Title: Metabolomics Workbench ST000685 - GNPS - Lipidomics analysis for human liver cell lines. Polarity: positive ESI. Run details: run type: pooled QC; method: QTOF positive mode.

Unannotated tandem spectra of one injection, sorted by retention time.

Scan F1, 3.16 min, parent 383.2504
323.225:100 341.235:43 383.252:34 359.247:7 301.140:7

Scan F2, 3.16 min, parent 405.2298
323.225:100 405.229:50 341.236:35 364.255:7 359.248:7 279.231:6 388.197:3 345.221:3 363.215:3 321.280:3 307.260:2 345.298:2

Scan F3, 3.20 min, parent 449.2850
367.282:100 449.284:33 389.263:30 104.993:9 315.226:5 407.259:4 413.336:3 137.018:2 431.351:2

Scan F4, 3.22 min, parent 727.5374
667.517:100 443.266:18 309.209:15 727.540:8 327.222:5 383.246:5

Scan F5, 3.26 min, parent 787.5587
787.562:100 443.267:60 727.538:26 309.208:12 184.072:7 695.509:5 383.247:5 635.491:5 401.254:5 443.347:5 653.499:5 327.220:5 727.450:4 618.320:4 705.465:3 667.520:3 484.241:2 503.196:2 727.372:2 461.273:1 757.483:1 443.312:1

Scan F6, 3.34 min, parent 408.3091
250.177:100 221.174:76 408.308:44 362.303:29 266.172:25 81.019:13 206.150:10 178.119:10 220.167:9 164.103:7 150.088:6 149.022:6 192.135:6 94.026:6 236.161:5 248.161:5 249.171:5 294.168:5 222.182:4 195.122:4 136.072:3 391.341:3 391.286:2

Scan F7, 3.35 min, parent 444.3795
444.378:100 59.062:61 324.227:8 342.238:4 310.211:4 323.225:3 311.296:3 381.377:3 427.388:2 199.165:2 384.245:2 395.329:2 147.112:1 409.330:1 384.256:1 185.117:1

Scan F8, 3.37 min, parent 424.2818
323.227:100 424.284:67 237.149:50 341.238:29 383.250:12 266.149:8 406.337:8 239.146:7 364.235:5 407.348:4 96.993:4 195.109:3 306.277:3 406.369:2 359.243:2 89.059:2 282.146:2

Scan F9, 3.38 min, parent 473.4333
88.112:100 455.350:58 413.264:44 59.061:12 353.232:4

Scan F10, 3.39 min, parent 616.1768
616.177:100 557.163:15 498.147:2 453.359:2 614.174:1 281.244:1 184.072:1 319.225:1

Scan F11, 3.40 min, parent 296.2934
296.296:100 279.160:20 149.023:20 205.086:7 184.018:5 86.095:3 166.009:2 69.074:2 81.072:1 194.915:1 279.232:1 57.071:1 156.136:1 88.076:1 86.106:1

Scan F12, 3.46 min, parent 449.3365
449.338:100 59.062:56 59.075:11 431.375:8 417.372:6 184.073:5 431.341:2

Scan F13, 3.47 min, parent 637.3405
637.339:100 581.243:44 581.277:14 525.182:12 353.187:12 165.031:6 393.084:5 337.023:5 525.215:3 469.115:3 297.125:3 577.243:2 619.392:1 601.422:1

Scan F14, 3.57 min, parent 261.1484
98.974:100 99.978:61 159.032:41 139.999:35 160.035:34 158.995:25 141.002:14 177.041:10 140.965:7 201.059:6 178.010:5

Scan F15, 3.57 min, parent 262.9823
262.980:100 104.992:58 143.053:18 203.073:12 101.011:9 161.064:9 180.979:7 245.222:6 204.938:5 203.114:5 198.990:4 161.968:4 246.198:4 132.135:3 119.083:3 143.017:3 245.188:2 83.086:2 82.998:2 145.101:2 139.037:2 134.098:2 100.970:1

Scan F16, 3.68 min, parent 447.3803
447.380:100 429.367:4 429.385:4 149.023:3 387.315:2 387.295:2 326.990:1 165.089:1 141.165:1 411.253:1 405.052:1 343.018:1 149.036:1 209.111:1 85.103:1 166.091:1

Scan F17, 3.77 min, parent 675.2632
675.264:100 615.435:4 617.184:4 415.300:3 397.293:2 550.217:2 407.141:2 615.160:1 303.181:1 184.072:1 285.155:1

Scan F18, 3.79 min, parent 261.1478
98.975:100 159.032:36 140.002:30 99.979:23 160.037:23 201.061:22 158.995:19 141.006:19 160.000:10 243.208:9 178.026:8 140.961:7 220.100:6 140.019:6 149.021:5 54.995:5 201.043:5 200.054:5 178.044:4 159.007:4 158.009:4 141.037:4 128.955:4 116.986:4 218.186:3 201.026:3 173.129:3 144.930:3

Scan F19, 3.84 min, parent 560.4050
560.404:100 501.331:45 542.466:10 543.471:4 542.385:3 306.253:2 524.461:2 300.162:2 301.146:1 525.389:1 506.448:1 280.262:1 280.239:1 279.226:1 104.107:1 231.979:1 386.347:1 301.252:1

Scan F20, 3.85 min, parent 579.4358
579.439:100 301.141:15 561.485:14 543.473:6 279.233:4 300.204:2 263.235:2 544.472:2 253.250:1 577.647:1 421.336:1 419.351:1 547.451:1 449.366:1 433.362:1 421.365:1 515.479:1 562.492:1 561.345:1 123.116:1 525.462:1 491.367:1 413.377:1

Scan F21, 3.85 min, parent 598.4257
598.433:100 405.372:69 545.381:11 88.112:11 581.511:9 545.486:7 563.499:7 581.403:5 527.488:3 447.384:2 319.229:2 318.176:2 527.366:2 229.052:2 581.252:2 194.062:2 501.387:1

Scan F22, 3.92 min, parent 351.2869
351.287:100 333.313:5 69.072:2 119.086:2

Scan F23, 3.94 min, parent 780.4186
780.420:100 184.073:11 721.482:3 597.489:2 562.253:2 544.237:1 777.891:1 752.442:1 752.415:1 506.195:1 595.527:1

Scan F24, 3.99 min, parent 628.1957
371.100:100 355.069:91 628.193:58 223.062:29 445.119:28 281.050:19 266.998:17 429.087:16 341.015:13 593.158:9 297.080:8 611.168:7 285.010:5 207.030:5 299.059:5 241.073:4 359.028:4 577.132:3 389.108:3 225.042:2 594.349:2 149.045:2 324.985:2

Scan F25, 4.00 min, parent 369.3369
369.336:100 324.325:94 267.271:17 85.064:12 215.175:10 339.329:9 309.285:9 308.955:9 67.054:8 128.951:8 109.111:5 57.072:5 81.069:5 163.024:4 324.348:3 177.162:2 121.099:2

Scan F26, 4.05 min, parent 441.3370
441.335:100 304.291:12 303.282:7 380.959:5 406.381:3 381.227:2 89.058:2 133.064:1 107.068:1 321.207:1 335.321:1

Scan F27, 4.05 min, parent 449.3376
59.062:100 449.340:92 431.401:4 413.346:3

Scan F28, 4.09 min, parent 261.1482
98.976:100 160.038:55 158.994:54 141.005:39 174.126:25 116.986:23 99.978:22 159.037:12 149.133:12 141.018:11 201.062:10 159.996:6

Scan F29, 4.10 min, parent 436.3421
436.345:100 149.023:91 391.286:75 167.035:18 279.159:16 261.149:8 113.131:6 419.376:5 57.071:3 71.086:2 419.325:2

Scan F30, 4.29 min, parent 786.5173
786.518:100 184.072:37 768.552:11 59.062:6 483.242:5 617.315:4 768.504:4 617.300:3 704.411:3 185.080:3 768.592:3 193.123:3 742.395:3 645.484:2 186.072:2 784.105:2 726.390:1 708.710:1 350.174:1 266.109:1 601.521:1 88.115:1

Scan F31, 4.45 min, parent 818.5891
818.591:100 184.073:15 800.582:10 759.461:4 635.469:3 718.503:1 782.568:1 678.476:1 815.926:1 747.439:1

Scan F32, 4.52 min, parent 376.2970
376.301:100 256.961:18 356.240:13 347.236:12 274.972:9 162.946:9 275.176:6 262.258:6 55.056:3 95.086:2

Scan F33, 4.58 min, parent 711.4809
711.479:100 652.405:16 702.271:3 667.427:3 475.263:3 416.183:3 162.953:2 184.071:2

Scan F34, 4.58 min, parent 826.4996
826.498:100 808.575:10 608.331:3 184.073:3 637.483:2 390.166:2 808.489:1 588.343:1 185.074:1 370.175:1

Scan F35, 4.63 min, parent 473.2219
417.159:100 473.221:49 361.193:22 417.255:14 147.020:12 361.095:9 305.130:9 305.033:5 249.067:5 165.031:5 147.116:4 229.002:4 210.991:3

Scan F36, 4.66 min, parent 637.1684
581.104:100 637.168:86 581.242:46 621.310:17 525.180:17 479.082:10 328.979:6 393.084:5 469.116:4 337.023:4 417.081:3 509.187:3 565.244:3 315.058:2

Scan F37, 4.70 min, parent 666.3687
666.370:100 621.311:90 509.185:12 565.247:8 453.123:3 433.155:2 335.178:2

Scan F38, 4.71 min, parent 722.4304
722.431:100 621.310:81 102.128:31 509.188:7 565.249:6 453.122:2 335.176:2

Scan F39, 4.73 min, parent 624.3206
624.319:100 512.193:16 568.256:13 511.190:10 455.129:4 567.253:4 456.130:3 280.117:2 510.188:2 224.054:2 281.120:2 272.209:2 337.184:2 223.050:2 435.158:2 336.178:1 225.056:1 338.185:1 454.126:1 279.112:1 335.176:1 436.160:1 282.123:1 273.212:1 434.157:1 274.214:1 216.146:1 399.063:1 271.204:1 566.249:1 217.148:1 622.304:1

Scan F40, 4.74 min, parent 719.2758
719.278:100 643.292:14 184.072:11 659.264:3 716.956:2 701.564:1 716.993:1 510.192:1 677.273:1 511.192:1 647.258:1 367.089:1 451.154:1 603.198:1 717.302:1 385.109:1 99.091:1
